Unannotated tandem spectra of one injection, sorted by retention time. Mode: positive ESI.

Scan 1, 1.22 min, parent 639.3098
mass | Height (%)
110.0714 | 22
185.0928 | 8
189.1244 | 11
213.0860 | 20
234.1336 | 27
235.1183 | 100
236.1234 | 10
288.1467 | 8
290.1728 | 8
314.1352 | 18
332.1365 | 50
502.2513 | 28
503.2497 | 8
508.2177 | 8
621.2996 | 58
622.2988 | 21
623.3037 | 8
639.3077 | 68

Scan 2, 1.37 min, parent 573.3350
mass | Height (%)
129.1047 | 5
147.0765 | 4
187.0726 | 6
215.1295 | 5
230.0552 | 7
246.0161 | 5
253.1697 | 10
255.1176 | 4
269.1237 | 4
286.1385 | 5
295.1579 | 4
313.2418 | 4
344.1623 | 5
365.1889 | 8
368.1899 | 9
443.2332 | 8
474.2665 | 15
573.3365 | 100

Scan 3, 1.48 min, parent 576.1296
mass | Height (%)
105.0330 | 11
174.0233 | 23
180.0651 | 11
192.0339 | 31
210.0453 | 29
218.0124 | 49
219.0174 | 10
228.0543 | 24
236.0237 | 61
254.0337 | 100
272.0438 | 18
327.1022 | 24
345.1135 | 17
353.0811 | 10
397.0712 | 63
398.0735 | 18
415.0803 | 67
416.0840 | 13

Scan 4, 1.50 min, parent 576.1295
mass | Height (%)
174.0224 | 36
180.0645 | 13
192.0341 | 35
210.0440 | 30
218.0125 | 68
228.0548 | 35
236.0229 | 85
237.0271 | 12
254.0338 | 100
272.0448 | 21
309.0937 | 18
327.1031 | 41
345.1132 | 25
371.0931 | 14
397.0702 | 80
398.0727 | 20
415.0823 | 87
416.0834 | 23

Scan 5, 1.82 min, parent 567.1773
mass | Height (%)
124.0884 | 10
206.0487 | 11
235.1195 | 16
259.0750 | 78
260.0794 | 20
263.1138 | 10
277.0858 | 100
281.1249 | 42
287.1011 | 36
303.0727 | 44
306.1452 | 11
309.0819 | 12
312.0703 | 12
338.1463 | 19
344.1299 | 20
451.2321 | 13
550.2994 | 10
567.1751 | 13

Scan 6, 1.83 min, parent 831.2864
mass | Height (%)
259.0758 | 36
277.0863 | 48
278.0862 | 7
303.0696 | 5
309.0824 | 20
312.0700 | 8
344.1300 | 34
345.1313 | 8
377.1217 | 6
435.1195 | 15
479.1977 | 23
480.2006 | 12
523.1865 | 25
524.1870 | 7
553.1889 | 5
567.1760 | 100
568.1794 | 36
569.1769 | 8

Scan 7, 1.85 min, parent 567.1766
mass | Height (%)
124.0882 | 15
130.0504 | 9
253.1305 | 11
259.0762 | 80
260.0776 | 13
263.1165 | 15
264.1017 | 9
277.0857 | 100
278.0921 | 12
281.1235 | 39
287.1000 | 29
303.0712 | 44
320.1365 | 12
338.1449 | 19
344.1278 | 13
439.2681 | 10
451.2290 | 10
479.1930 | 12

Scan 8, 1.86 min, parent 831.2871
mass | Height (%)
259.0764 | 29
277.0864 | 41
278.0905 | 8
303.0645 | 6
309.0823 | 16
312.0724 | 5
344.1285 | 31
345.1309 | 6
395.1302 | 6
435.1195 | 12
462.1730 | 8
479.1968 | 20
480.1999 | 5
523.1866 | 20
524.1936 | 6
567.1761 | 100
568.1796 | 31
569.1833 | 7

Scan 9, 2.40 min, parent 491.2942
mass | Height (%)
135.1169 | 55
136.1204 | 4
152.1434 | 100
153.1473 | 11

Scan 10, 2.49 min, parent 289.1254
mass | Height (%)
92.9831 | 11
99.0128 | 4
109.1027 | 4
116.0354 | 4
123.0796 | 4
129.1013 | 5
135.1162 | 8
137.0963 | 5
150.0045 | 100
151.0058 | 11
152.0075 | 6
152.1413 | 5
173.1289 | 5
195.0991 | 5
289.1259 | 23

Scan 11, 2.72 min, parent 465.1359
mass | Height (%)
92.9832 | 4
113.0238 | 4
118.0321 | 6
135.1159 | 4
150.0044 | 100
151.0063 | 8
152.0013 | 10
152.1435 | 5
159.0288 | 6
326.0362 | 58
327.0409 | 8
328.0354 | 5

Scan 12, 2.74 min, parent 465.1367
mass | Height (%)
92.9831 | 6
113.0227 | 5
118.0321 | 10
135.1178 | 5
150.0041 | 100
151.0083 | 6
152.0009 | 11
152.1416 | 4
159.0291 | 10
294.0642 | 8
326.0361 | 67
327.0388 | 5
328.0341 | 9

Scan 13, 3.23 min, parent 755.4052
mass | Height (%)
200.1041 | 21
214.1183 | 32
230.1142 | 100
297.1574 | 16
314.1478 | 16
325.1507 | 23
327.2039 | 20
343.1991 | 62
385.2228 | 20
396.1851 | 13
398.2410 | 26
413.2150 | 31
438.2362 | 14
481.2764 | 18
498.3033 | 38
526.2973 | 66
527.3030 | 15
755.4045 | 44

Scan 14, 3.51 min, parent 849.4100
mass | Height (%)
110.0714 | 10
213.0879 | 6
290.1703 | 3
314.1331 | 5
320.1721 | 6
348.1670 | 34
349.1693 | 5
371.1571 | 3
484.2411 | 4
502.2509 | 36
503.2523 | 9
560.2479 | 9
639.3093 | 4
643.2812 | 3
661.2943 | 6
718.3148 | 5
831.4058 | 4
849.4092 | 100

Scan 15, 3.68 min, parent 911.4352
mass | Height (%)
86.0964 | 14
231.0981 | 25
249.1123 | 15
258.1451 | 100
293.1135 | 27
343.2339 | 23
371.2290 | 53
421.2092 | 13
422.1583 | 27
523.2037 | 14
534.2933 | 24
541.2131 | 37
550.2592 | 14
635.3396 | 15
663.3329 | 31
792.3771 | 24
793.3784 | 13
911.4339 | 47

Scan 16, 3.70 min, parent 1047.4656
mass | Height (%)
129.1039 | 2
213.0883 | 4
226.1192 | 4
244.1300 | 7
344.1276 | 3
373.1742 | 3
415.1628 | 6
504.3187 | 2
505.3104 | 2
544.2060 | 6
585.2585 | 6
640.2948 | 2
675.3062 | 12
676.3082 | 6
769.3206 | 3
787.3359 | 5
916.3669 | 8
1047.4658 | 100

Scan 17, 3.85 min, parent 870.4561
mass | Height (%)
213.0859 | 11
215.1388 | 9
270.1082 | 13
287.1349 | 17
380.1556 | 9
398.1668 | 67
399.1744 | 13
469.2416 | 11
497.2366 | 35
498.2382 | 14
611.3083 | 9
622.2845 | 12
628.3302 | 100
629.3344 | 31
640.2933 | 18
739.3616 | 25
740.3648 | 13
870.4561 | 41

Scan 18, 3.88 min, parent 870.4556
mass | Height (%)
213.0854 | 14
270.1120 | 13
287.1386 | 22
370.1790 | 15
398.1669 | 72
399.1742 | 17
497.2360 | 48
511.2519 | 15
605.2585 | 13
611.3123 | 12
622.2802 | 16
628.3297 | 100
629.3290 | 30
640.2905 | 15
704.3339 | 13
721.3559 | 15
739.3585 | 19
870.4577 | 47

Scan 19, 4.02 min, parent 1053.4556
mass | Height (%)
185.1270 | 14
235.1070 | 18
258.1104 | 30
277.1167 | 15
300.1575 | 44
392.1460 | 15
419.2323 | 15
478.2043 | 32
534.2195 | 15
576.2675 | 29
704.3188 | 42
705.3308 | 20
833.3704 | 69
834.3716 | 26
851.3251 | 19
964.4161 | 28
965.4135 | 22
1053.4512 | 100

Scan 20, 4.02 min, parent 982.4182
mass | Height (%)
150.0573 | 18
235.1059 | 26
240.1002 | 23
258.1102 | 36
263.1040 | 17
277.1154 | 38
300.1548 | 60
389.1484 | 19
392.1469 | 17
407.1606 | 45
419.2304 | 21
447.2255 | 23
536.2017 | 26
576.2667 | 39
704.3220 | 42
833.3636 | 45
834.3729 | 26
982.4197 | 100

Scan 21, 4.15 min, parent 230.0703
mass | Height (%)
77.0392 | 7
102.0530 | 8
105.0340 | 100
123.0816 | 3
149.0595 | 61
150.0632 | 9
160.9902 | 14
179.0009 | 16
197.0120 | 12
215.0222 | 7

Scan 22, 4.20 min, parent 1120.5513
mass | Height (%)
223.1080 | 7
251.1037 | 9
380.1470 | 27
398.1671 | 31
493.2301 | 7
497.2350 | 24
610.3217 | 8
611.3065 | 7
628.3295 | 100
629.3331 | 31
630.3355 | 7
741.4144 | 14
742.4200 | 6
890.3887 | 14
891.3887 | 7
989.4560 | 18
990.4601 | 10
1120.5507 | 63

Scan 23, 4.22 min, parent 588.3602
mass | Height (%)
86.0964 | 12
140.0704 | 4
185.0919 | 3
199.1805 | 12
203.1029 | 40
204.1053 | 4
227.1755 | 11
231.0976 | 100
232.1006 | 11
245.1868 | 8
344.1810 | 39
345.1848 | 8
457.2664 | 4

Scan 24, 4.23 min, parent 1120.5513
mass | Height (%)
287.1339 | 14
380.1500 | 24
381.1447 | 11
398.1665 | 35
399.1671 | 6
493.2411 | 8
497.2377 | 25
498.2469 | 9
610.3218 | 10
628.3294 | 100
629.3307 | 27
741.4193 | 22
890.3928 | 16
891.3932 | 12
989.4559 | 18
990.4528 | 9
991.4611 | 7
1120.5499 | 85

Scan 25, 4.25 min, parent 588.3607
mass | Height (%)
86.0967 | 14
120.0830 | 4
187.1447 | 4
199.1806 | 22
201.1244 | 8
203.1030 | 42
209.0810 | 5
215.1401 | 6
227.1759 | 9
229.1229 | 6
229.1548 | 6
231.0976 | 100
232.1003 | 10
245.1849 | 13
341.1534 | 7
344.1816 | 32
345.1838 | 9
457.2614 | 5

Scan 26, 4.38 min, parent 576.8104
mass | Height (%)
72.0820 | 6
86.0981 | 7
120.0818 | 100
121.0851 | 10
202.0846 | 5
219.1510 | 63
220.1541 | 9
230.0791 | 17
247.1457 | 14
269.1293 | 4
271.1783 | 6
277.1215 | 5
288.2053 | 11
343.1664 | 8
417.2477 | 5
451.2346 | 6
564.3193 | 25
565.3215 | 10

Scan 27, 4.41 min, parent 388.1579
mass | Height (%)
148.0521 | 42
148.0884 | 6
176.0838 | 100
177.0868 | 8
194.0623 | 3
205.1109 | 14
209.0865 | 6
356.1315 | 3
388.1571 | 4

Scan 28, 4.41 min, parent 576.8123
mass | Height (%)
86.0970 | 9
89.0622 | 7
120.0826 | 100
121.0848 | 8
123.0422 | 7
133.0856 | 7
137.0595 | 8
197.0823 | 8
209.0795 | 9
215.1409 | 10
219.1516 | 72
230.0788 | 15
247.1474 | 10
271.1810 | 12
283.1235 | 7
451.2372 | 8
564.3201 | 29
565.3237 | 7

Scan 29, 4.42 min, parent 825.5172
mass | Height (%)
155.0831 | 7
199.1817 | 6
227.1773 | 17
256.1306 | 5
284.1275 | 37
285.1291 | 6
369.2178 | 8
397.2128 | 33
398.2154 | 5
468.2523 | 6
486.2609 | 100
487.2639 | 23
488.2653 | 4
510.2999 | 5
599.3474 | 17
623.3912 | 6
736.4665 | 6
825.5117 | 12

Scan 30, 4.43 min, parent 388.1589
mass | Height (%)
148.0528 | 43
148.0886 | 8
176.0843 | 100
177.0869 | 7
205.1109 | 13
209.0868 | 6
356.1317 | 3
388.1591 | 4

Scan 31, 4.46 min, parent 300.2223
mass | Height (%)
69.0710 | 5
85.0300 | 100
86.0335 | 4
111.1178 | 7
121.1016 | 3
139.1140 | 10
144.1047 | 6
241.1466 | 10
300.2205 | 11

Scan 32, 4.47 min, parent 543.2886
mass | Height (%)
86.0976 | 15
120.0824 | 17
141.0203 | 28
159.0317 | 16
161.0981 | 14
209.0811 | 13
253.2000 | 29
269.1930 | 13
271.2091 | 52
283.2119 | 22
295.2107 | 20
311.2056 | 23
313.2220 | 27
329.2169 | 54
331.2322 | 100
332.2361 | 26
347.2263 | 77
348.2300 | 15

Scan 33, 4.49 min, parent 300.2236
mass | Height (%)
81.0763 | 3
85.0303 | 100
86.0335 | 5
93.0718 | 6
95.0880 | 4
107.0871 | 4
111.1199 | 7
121.1052 | 6
123.0831 | 5
133.1059 | 3
135.1196 | 39
136.1219 | 5
139.1149 | 10
144.1058 | 10
241.1472 | 7
300.2224 | 12

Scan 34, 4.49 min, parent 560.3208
mass | Height (%)
130.0685 | 17
133.0883 | 10
144.0811 | 6
159.0947 | 23
170.0642 | 9
209.0838 | 8
215.1452 | 6
216.1065 | 24
225.1057 | 6
245.1917 | 9
255.1248 | 6
283.1190 | 7
288.1411 | 14
299.1082 | 9
302.1628 | 10
316.1373 | 20
317.1398 | 6
560.3212 | 100

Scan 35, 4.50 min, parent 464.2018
mass | Height (%)
120.0839 | 3
137.0627 | 12
175.0778 | 6
203.0750 | 67
204.0777 | 14
288.1655 | 100
289.1695 | 18

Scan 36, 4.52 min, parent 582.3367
mass | Height (%)
89.0617 | 6
123.0442 | 2
133.0901 | 5
137.0604 | 1
144.0815 | 4
166.0931 | 1
177.1170 | 3
181.0882 | 1
197.0863 | 1
209.0863 | 1
221.1452 | 1
237.1156 | 2
295.1595 | 1
307.1724 | 2
311.1532 | 1
579.3256 | 4
579.8282 | 2
582.3358 | 100

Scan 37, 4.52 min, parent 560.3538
mass | Height (%)
87.0454 | 13
89.0624 | 67
102.0695 | 20
120.0846 | 11
123.0438 | 23
124.0837 | 30
130.0671 | 12
133.0893 | 100
146.0985 | 11
177.1163 | 24
181.0884 | 15
195.1038 | 12
209.0830 | 24
216.1055 | 11
223.1004 | 17
295.1595 | 12
302.1552 | 21
389.2370 | 16

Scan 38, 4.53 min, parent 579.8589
mass | Height (%)
89.0621 | 62
123.0441 | 34
133.0891 | 100
144.0799 | 24
163.0770 | 19
165.0940 | 18
166.0949 | 33
177.1153 | 36
197.0842 | 19
209.0803 | 18
221.1465 | 17
267.1264 | 19
281.1439 | 17
291.1275 | 19
295.1565 | 19
311.1523 | 21
323.1602 | 29
337.1700 | 21

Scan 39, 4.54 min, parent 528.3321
mass | Height (%)
70.0672 | 43
125.0740 | 39
130.0683 | 17
159.0973 | 100
183.1550 | 62
209.0841 | 19
211.1501 | 51
256.1519 | 68
267.1261 | 28
284.1486 | 79
285.1491 | 16
295.1623 | 18
301.1627 | 86
302.1625 | 16
318.1893 | 73
415.2454 | 76
416.2433 | 17
528.3346 | 30

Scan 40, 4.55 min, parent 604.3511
mass | Height (%)
89.0630 | 2
120.0858 | 1
123.0462 | 1
133.0893 | 4
144.0807 | 3
166.0946 | 2
177.1169 | 3
181.0894 | 1
188.1072 | 1
211.0977 | 1
215.1390 | 1
221.1454 | 1
255.1271 | 1
265.1158 | 1
601.3423 | 3
601.8392 | 2
602.3448 | 1
604.3521 | 100

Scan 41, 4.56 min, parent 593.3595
mass | Height (%)
89.0621 | 49
102.0704 | 13
123.0453 | 8
124.0853 | 10
133.0900 | 100
134.0928 | 11
144.0813 | 32
155.1020 | 10
166.0934 | 18
177.1174 | 53
178.1207 | 9
188.1079 | 11
210.1212 | 8
221.1441 | 11
229.1612 | 8
263.1483 | 8
343.1741 | 30
344.1774 | 9

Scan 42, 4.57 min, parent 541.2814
mass | Height (%)
141.0232 | 8
147.1209 | 9
149.1379 | 15
175.1176 | 12
243.1818 | 13
253.2018 | 8
269.1996 | 10
270.2027 | 9
271.2145 | 14
283.2153 | 10
293.2005 | 10
299.2084 | 16
311.2103 | 39
317.2213 | 7
329.2219 | 100
330.2251 | 31
347.2330 | 84
348.2365 | 27

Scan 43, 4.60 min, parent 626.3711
mass | Height (%)
89.0634 | 5
123.0465 | 1
133.0899 | 5
144.0814 | 4
166.0963 | 2
177.1183 | 4
188.1079 | 1
255.1268 | 1
540.0255 | 2
541.0303 | 3
559.0381 | 1
622.0522 | 2
623.0527 | 30
623.3596 | 2
623.8585 | 2
624.0556 | 7
624.3632 | 1
626.3708 | 100

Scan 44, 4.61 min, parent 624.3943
mass | Height (%)
478.0067 | 4
540.0256 | 11
558.0366 | 4
622.0507 | 100

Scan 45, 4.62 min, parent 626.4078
mass | Height (%)
80.0586 | 5
87.0476 | 10
89.0643 | 45
102.0720 | 16
111.0786 | 5
123.0479 | 5
124.0866 | 11
133.0922 | 55
137.0634 | 6
155.1062 | 6
177.1197 | 19
197.0881 | 4
209.0885 | 7
540.0305 | 4
541.0355 | 10
622.0662 | 5
623.0593 | 100
624.0616 | 30

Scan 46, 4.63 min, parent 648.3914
mass | Height (%)
89.0640 | 4
123.0472 | 1
131.0759 | 1
133.0921 | 5
134.0940 | 1
144.0843 | 2
166.0981 | 3
177.1202 | 4
181.0903 | 1
188.1109 | 1
197.0870 | 1
209.0867 | 1
221.1487 | 1
325.1758 | 1
645.3845 | 3
645.8821 | 2
646.3833 | 1
648.3909 | 100

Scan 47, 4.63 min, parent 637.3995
mass | Height (%)
89.0645 | 69
102.0726 | 18
123.0459 | 8
131.0748 | 15
133.0915 | 100
144.0835 | 36
146.1004 | 10
155.1070 | 13
166.0983 | 22
177.1200 | 51
178.1219 | 8
181.0907 | 10
188.1106 | 13
197.0875 | 12
209.0903 | 10
211.1035 | 8
221.1495 | 17
283.1277 | 8

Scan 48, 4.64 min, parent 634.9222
mass | Height (%)
87.0484 | 18
89.0641 | 70
102.0693 | 11
123.0487 | 11
133.0914 | 100
137.0637 | 14
144.0830 | 24
166.0953 | 10
177.1198 | 52
195.1109 | 10
197.0863 | 13
209.0885 | 18
210.1258 | 11
221.1485 | 14
223.1035 | 8
233.1757 | 11
255.1336 | 15
633.3664 | 17

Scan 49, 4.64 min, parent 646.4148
mass | Height (%)
86.1006 | 9
89.0642 | 56
102.0715 | 17
120.0885 | 11
124.0875 | 19
133.0916 | 100
144.0829 | 27
146.1010 | 10
155.1080 | 17
166.0950 | 9
177.1198 | 51
188.1103 | 11
209.0855 | 11
221.1492 | 21
255.1337 | 9
283.1379 | 9
329.1753 | 9
341.1732 | 12

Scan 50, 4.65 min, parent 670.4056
mass | Height (%)
86.1009 | 1
89.0636 | 4
90.0669 | 1
133.0924 | 6
134.0959 | 1
144.0844 | 4
166.0974 | 2
177.1211 | 4
188.1123 | 2
210.1270 | 1
221.1476 | 1
223.1048 | 1
331.1961 | 1
479.2635 | 1
667.3945 | 4
667.8981 | 2
668.3966 | 2
670.4055 | 100

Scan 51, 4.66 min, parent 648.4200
mass | Height (%)
80.0585 | 8
87.0492 | 13
89.0637 | 75
102.0726 | 28
117.0955 | 5
123.0469 | 6
124.0867 | 42
131.0772 | 7
133.0919 | 100
134.0952 | 12
137.0637 | 5
146.0997 | 9
155.1069 | 24
175.1057 | 7
177.1196 | 42
209.0904 | 8
221.1463 | 6
302.1650 | 7

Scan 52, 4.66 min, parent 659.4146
mass | Height (%)
87.0480 | 9
89.0644 | 59
122.0708 | 5
124.0862 | 9
131.0762 | 6
133.0920 | 100
137.0627 | 5
144.0845 | 25
155.1063 | 7
166.0986 | 18
177.1211 | 53
178.1240 | 6
188.1118 | 13
195.1108 | 5
209.0881 | 6
221.1509 | 17
287.1606 | 6
657.3983 | 6

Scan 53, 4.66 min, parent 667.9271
mass | Height (%)
89.0642 | 38
120.0846 | 14
131.0753 | 9
133.0922 | 100
144.0832 | 34
166.0981 | 30
177.1209 | 49
188.1117 | 11
209.0851 | 8
210.1268 | 12
213.0970 | 43
217.1430 | 10
221.1445 | 11
309.2029 | 9
313.1685 | 11
360.1740 | 34
479.2574 | 12
525.2605 | 18

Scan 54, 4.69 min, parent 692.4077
mass | Height (%)
89.0629 | 4
133.0900 | 8
134.0938 | 1
144.0810 | 5
166.0947 | 3
177.1175 | 4
188.1092 | 2
197.0840 | 1
210.1223 | 2
221.1450 | 1
255.1294 | 1
267.1288 | 1
613.3564 | 1
683.3981 | 1
689.3925 | 3
689.9032 | 2
690.3900 | 1
692.4070 | 100

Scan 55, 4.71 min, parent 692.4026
mass | Height (%)
87.0451 | 5
89.0613 | 22
102.0691 | 7
123.0453 | 4
124.0825 | 13
133.0881 | 39
144.0799 | 3
146.0953 | 4
155.1019 | 7
166.0939 | 4
173.1318 | 3
177.1152 | 15
210.1210 | 3
221.1407 | 7
283.1172 | 3
689.3897 | 4
689.9000 | 3
692.3992 | 100

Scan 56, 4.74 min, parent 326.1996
mass | Height (%)
85.0299 | 58
95.0864 | 5
97.0672 | 6
98.9756 | 6
123.0823 | 14
139.0063 | 5
139.0753 | 4
147.0808 | 4
156.0145 | 5
157.0202 | 4
165.0931 | 100
166.0972 | 7
173.0980 | 5
183.1038 | 96
184.1064 | 8
197.0840 | 6
267.1237 | 16
326.1991 | 9

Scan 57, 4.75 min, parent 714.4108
mass | Height (%)
80.0548 | 5
87.0453 | 8
89.0616 | 45
102.0684 | 14
124.0816 | 20
133.0873 | 75
144.0791 | 9
146.0948 | 11
155.1007 | 8
168.1081 | 5
177.1138 | 27
209.0803 | 7
336.0851 | 7
341.1634 | 6
364.0814 | 5
369.1974 | 5
397.1844 | 5
714.4103 | 100

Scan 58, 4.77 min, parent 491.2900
mass | Height (%)
73.0300 | 23
80.0559 | 11
87.0450 | 14
89.0609 | 83
90.0632 | 5
102.0687 | 23
111.0749 | 4
115.0764 | 5
120.0789 | 4
124.0828 | 27
133.0874 | 100
134.0923 | 5
146.0951 | 7
155.0676 | 4
169.0662 | 5
177.1143 | 28
221.1418 | 5
229.0871 | 6

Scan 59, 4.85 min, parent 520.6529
mass | Height (%)
73.0303 | 18
80.0551 | 12
84.0821 | 12
87.0455 | 9
89.0604 | 80
102.0676 | 39
123.0427 | 18
124.0830 | 14
125.0813 | 11
131.0735 | 9
133.0870 | 100
177.1125 | 31
183.0629 | 9
279.1220 | 12
281.1452 | 9
289.1444 | 9
295.1182 | 12
295.1554 | 11

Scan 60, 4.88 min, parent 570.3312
mass | Height (%)
89.0603 | 57
102.0682 | 18
124.0804 | 17
133.0859 | 100
134.0889 | 9
144.0770 | 43
146.0938 | 7
155.1002 | 7
166.0912 | 18
177.1125 | 53
188.1042 | 11
210.1165 | 7
221.1387 | 15
232.1290 | 6
267.1191 | 10
393.2115 | 6
567.3060 | 6

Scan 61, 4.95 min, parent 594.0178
mass | Height (%)
73.0264 | 11
80.0533 | 16
87.0429 | 28
89.0584 | 72
102.0663 | 16
123.0784 | 11
124.0796 | 42
133.0841 | 100
177.1100 | 53
181.0826 | 12
195.0967 | 10
197.0770 | 17
255.1166 | 13
261.1032 | 18
269.1298 | 10
295.1436 | 12
353.1494 | 15
591.3109 | 11

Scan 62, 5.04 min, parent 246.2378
mass | Height (%)
81.0687 | 9
93.0678 | 9
95.0848 | 10
106.0839 | 19
107.0841 | 9
109.0632 | 10
109.0976 | 6
111.0782 | 9
123.0778 | 10
124.0840 | 16
147.1124 | 6
155.1043 | 6
169.0804 | 10
180.1674 | 6
184.2030 | 8
202.2151 | 12
228.2263 | 16
246.2379 | 100

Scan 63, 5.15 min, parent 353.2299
mass | Height (%)
109.0661 | 8
109.1015 | 6
117.0683 | 7
119.0847 | 7
123.0801 | 20
131.0057 | 6
139.0047 | 6
157.0172 | 7
175.1122 | 6
179.1066 | 7
193.0358 | 6
221.0789 | 9
221.1163 | 8
223.0937 | 13
293.1685 | 6
351.1841 | 11
351.2129 | 13
353.2292 | 100

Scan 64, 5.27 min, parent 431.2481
mass | Height (%)
107.0870 | 8
119.0863 | 6
125.0981 | 9
133.1024 | 7
135.1186 | 9
145.1030 | 13
147.1183 | 33
159.1194 | 25
161.1348 | 34
171.1049 | 5
173.1354 | 19
187.1514 | 5
199.1512 | 7
213.1655 | 5
245.1418 | 7
255.2136 | 100
256.2176 | 23
431.2470 | 17

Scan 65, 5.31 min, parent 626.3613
mass | Height (%)
123.0445 | 6
135.1189 | 5
158.0827 | 5
175.1501 | 4
181.0854 | 7
209.0804 | 5
237.1161 | 6
278.1768 | 6
321.2606 | 8
339.2733 | 16
381.3222 | 7
399.3308 | 6
414.3063 | 70
415.3104 | 19
432.3133 | 6
541.0154 | 10
623.0380 | 100
624.0400 | 30

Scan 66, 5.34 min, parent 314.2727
mass | Height (%)
81.0718 | 4
93.0716 | 6
95.0856 | 8
107.0887 | 4
109.1026 | 19
119.0875 | 5
123.0828 | 12
133.1014 | 5
137.0974 | 9
139.0094 | 7
142.1606 | 100
143.1629 | 9
147.1179 | 5
154.1247 | 99
155.1285 | 9
159.1190 | 5
172.1345 | 62
173.1368 | 6

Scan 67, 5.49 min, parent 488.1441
mass | Height (%)
85.0263 | 9
95.0116 | 12
105.0686 | 10
106.0634 | 6
113.0208 | 28
117.0671 | 19
123.0385 | 14
123.0764 | 7
131.0320 | 15
137.0538 | 11
137.0943 | 7
141.0161 | 100
150.0874 | 82
159.0252 | 61
160.0286 | 8
181.0788 | 8
209.0727 | 8
326.1193 | 9

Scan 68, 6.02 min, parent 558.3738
mass | Height (%)
123.0401 | 19
169.0823 | 12
171.1343 | 100
172.1383 | 13
179.0650 | 9
181.0792 | 21
183.0597 | 12
195.0963 | 17
197.0760 | 10
209.0773 | 10
223.0914 | 11
237.1059 | 15
253.1349 | 9
255.1173 | 10
267.1149 | 9
295.1475 | 12
311.1401 | 10
468.2878 | 11

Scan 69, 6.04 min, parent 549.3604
mass | Height (%)
97.0635 | 10
99.0414 | 7
123.0776 | 9
176.1075 | 9
262.1564 | 12
280.1536 | 7
306.1812 | 9
324.1779 | 15
350.1991 | 8
368.2059 | 27
369.2109 | 7
394.2203 | 11
412.2317 | 33
456.2722 | 9
468.2908 | 100
469.2941 | 28
512.3339 | 15
547.3694 | 12

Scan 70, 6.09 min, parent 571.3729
mass | Height (%)
89.0583 | 18
123.0386 | 25
137.0547 | 21
176.1080 | 16
197.0756 | 22
200.1088 | 15
209.0771 | 16
218.1150 | 15
237.1043 | 16
295.1494 | 16
325.1578 | 18
368.2028 | 39
412.2292 | 33
413.2353 | 16
468.2891 | 100
469.2960 | 23
512.3172 | 30
513.3320 | 19

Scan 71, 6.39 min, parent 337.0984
mass | Height (%)
95.0839 | 7
119.0843 | 5
121.0614 | 4
121.1006 | 5
123.0780 | 12
133.0998 | 4
135.1137 | 6
153.0912 | 6
163.0690 | 5
169.0829 | 7
209.0788 | 4
223.0876 | 5
265.0977 | 4
279.1503 | 5
335.1394 | 5
335.1752 | 9
335.2117 | 6
337.0967 | 100

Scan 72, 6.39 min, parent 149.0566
mass | Height (%)
77.0365 | 28
78.0399 | 3
95.0478 | 18
105.0316 | 100
105.0633 | 4
106.0344 | 8
107.0847 | 4
124.0105 | 5
135.1153 | 11
149.0562 | 25

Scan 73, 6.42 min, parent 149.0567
mass | Height (%)
77.0378 | 30
95.0472 | 16
105.0316 | 100
106.0363 | 10
135.1134 | 5
149.0571 | 19

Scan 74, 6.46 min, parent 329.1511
mass | Height (%)
97.0649 | 9
105.0315 | 30
105.0678 | 4
107.0835 | 4
109.0619 | 10
111.0386 | 7
111.0771 | 4
123.0381 | 8
123.0795 | 16
125.0912 | 4
133.0987 | 5
137.0942 | 15
139.0051 | 4
149.0564 | 100
181.0815 | 4
183.0606 | 6
193.0851 | 4
197.0749 | 8

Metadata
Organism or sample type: Homo sapiens
MS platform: maXis
This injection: extract: 90% ethanol, resuspended in 50% methanol; method: C18 RP-UHPLC, positive ESI, Bruker maXis Impact HD; material: feces (swab extract)
Data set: feeding study
Accession: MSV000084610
